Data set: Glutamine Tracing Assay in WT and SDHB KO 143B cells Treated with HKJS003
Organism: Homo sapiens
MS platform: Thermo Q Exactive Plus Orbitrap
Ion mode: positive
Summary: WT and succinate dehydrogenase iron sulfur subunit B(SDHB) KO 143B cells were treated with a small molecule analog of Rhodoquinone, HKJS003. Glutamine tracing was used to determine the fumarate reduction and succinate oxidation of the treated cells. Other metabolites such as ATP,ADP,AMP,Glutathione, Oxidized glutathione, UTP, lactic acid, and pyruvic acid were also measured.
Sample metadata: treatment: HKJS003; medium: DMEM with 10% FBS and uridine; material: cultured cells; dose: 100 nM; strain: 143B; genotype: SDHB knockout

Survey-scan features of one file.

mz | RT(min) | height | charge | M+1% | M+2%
188.176 | 10.63 | 5.6e4 | - | - | -
198.017 | 10.63 | 3.7e4 | - | - | -
172.112 | 10.63 | 2.2e4 | - | - | -
100.114 | 10.63 | 2.0e4 | - | - | -
128.954 | 10.65 | 1.1e5 | - | - | -
106.053 | 10.68 | 7.4e4 | - | - | -
248.077 | 10.68 | 3.8e4 | - | - | -
186.124 | 10.68 | 3.4e4 | - | - | -
208.133 | 10.68 | 3.2e4 | - | - | -
237.185 | 10.68 | 2.7e4 | - | - | -
220.206 | 10.68 | 2.5e4 | - | - | -
222.149 | 10.68 | 2.4e4 | - | - | -
344.228 | 10.70 | 3.2e4 | - | - | -
262.898 | 10.70 | 3.0e4 | - | - | -
394.017 | 10.70 | 2.8e4 | - | - | -
165.102 | 10.70 | 2.8e4 | - | - | -
133.086 | 10.70 | 2.5e4 | - | - | -
399.145 | 10.70 | 2.5e4 | - | - | -
205.155 | 10.73 | 1.2e5 | - | - | -
277.103 | 10.73 | 1.1e5 | - | - | -
147.078 | 10.73 | 4.2e4 | - | - | -
75.103 | 10.73 | 3.3e4 | - | - | -
108.081 | 10.73 | 3.3e4 | - | - | -
708.512 | 10.73 | 3.3e4 | - | - | -
183.169 | 10.73 | 2.8e4 | - | - | -
640.159 | 10.75 | 1.5e5 | - | - | -
674.097 | 10.75 | 1.2e5 | - | - | -
288.134 | 10.75 | 6.3e4 | - | - | -
259.093 | 10.75 | 4.9e4 | - | - | -
287.137 | 10.75 | 4.0e4 | - | - | -
127.123 | 10.75 | 3.6e4 | - | - | -
531.408 | 10.75 | 3.5e4 | - | - | -
97.065 | 10.75 | 3.5e4 | - | - | -
225.173 | 10.75 | 2.9e4 | - | - | -
613.160 | 10.77 | 3.0e5 | - | - | -
675.094 | 10.77 | 1.8e5 | - | - | -
676.092 | 10.77 | 1.3e5 | 1 | 60 | 33
641.156 | 10.77 | 1.3e5 | 1 | 38 | -
679.113 | 10.77 | 9.0e4 | - | - | -
645.176 | 10.77 | 7.9e4 | - | - | -
622.189 | 10.77 | 6.8e4 | - | - | -
617.172 | 10.77 | 6.5e4 | - | - | -
635.142 | 10.77 | 5.7e4 | 1 | 63 | -
670.078 | 10.77 | 5.6e4 | - | - | -
112.051 | 10.77 | 4.0e4 | - | - | -
206.654 | 10.77 | 3.7e4 | - | - | -
383.218 | 10.77 | 3.1e4 | - | - | -
174.113 | 10.77 | 3.0e4 | - | - | -
175.090 | 10.77 | 2.9e4 | - | - | -
283.117 | 10.77 | 2.6e4 | - | - | -
192.175 | 10.77 | 2.1e4 | - | - | -
614.158 | 10.80 | 2.1e5 | 1 | 42 | -
680.111 | 10.80 | 1.5e5 | - | - | -
646.173 | 10.80 | 1.3e5 | 1 | 50 | -
681.108 | 10.80 | 1.2e5 | 1 | 56 | 41
91.055 | 10.80 | 5.6e4 | - | - | -
669.079 | 10.80 | 5.1e4 | - | - | -
671.075 | 10.80 | 4.1e4 | - | - | -
312.099 | 10.80 | 3.7e4 | - | - | -
97.040 | 10.80 | 2.9e4 | - | - | -
240.143 | 10.80 | 2.8e4 | - | - | -
279.102 | 10.80 | 2.6e4 | - | - | -
263.088 | 10.82 | 1.6e5 | - | - | -
269.101 | 10.82 | 3.3e4 | - | - | -
138.103 | 10.82 | 3.1e4 | - | - | -
184.133 | 10.82 | 2.7e4 | - | - | -
309.592 | 10.82 | 2.7e4 | - | - | -
245.077 | 10.85 | 7.8e4 | - | - | -
299.014 | 10.85 | 5.6e4 | - | - | -
250.069 | 10.85 | 5.4e4 | - | - | -
268.104 | 10.85 | 3.8e4 | - | - | -
686.202 | 10.85 | 3.4e4 | - | - | -
188.129 | 10.85 | 2.7e4 | - | - | -
249.072 | 10.87 | 4.1e5 | 1 | 10 | -
271.054 | 10.87 | 8.4e4 | - | - | -
189.091 | 10.87 | 7.0e4 | - | - | -
285.964 | 10.87 | 6.1e4 | - | - | -
202.997 | 10.87 | 4.9e4 | - | - | -
309.040 | 10.87 | 4.5e4 | - | - | -
358.234 | 10.87 | 4.4e4 | - | - | -
98.985 | 10.87 | 4.1e4 | - | - | -
106.087 | 10.87 | 4.0e4 | - | - | -
212.106 | 10.87 | 3.4e4 | - | - | -
72.045 | 10.87 | 3.0e4 | - | - | -
220.170 | 10.87 | 2.7e4 | - | - | -
142.939 | 10.90 | 1.9e5 | - | - | -
206.152 | 10.90 | 1.4e5 | - | - | -
259.022 | 10.90 | 1.1e5 | - | - | -
277.032 | 10.90 | 4.4e4 | - | - | -
257.153 | 10.90 | 3.9e4 | - | - | -
253.079 | 10.90 | 3.8e4 | - | - | -
227.201 | 10.90 | 3.3e4 | - | - | -
101.060 | 10.90 | 3.0e4 | - | - | -
107.071 | 10.90 | 3.0e4 | - | - | -
84.064 | 10.90 | 2.5e4 | - | - | -
224.979 | 10.90 | 2.5e4 | - | - | -
166.015 | 10.92 | 1.4e5 | - | - | -
164.921 | 10.92 | 7.9e4 | - | - | -
262.888 | 10.92 | 5.8e4 | - | - | -
158.913 | 10.92 | 3.8e4 | - | - | -
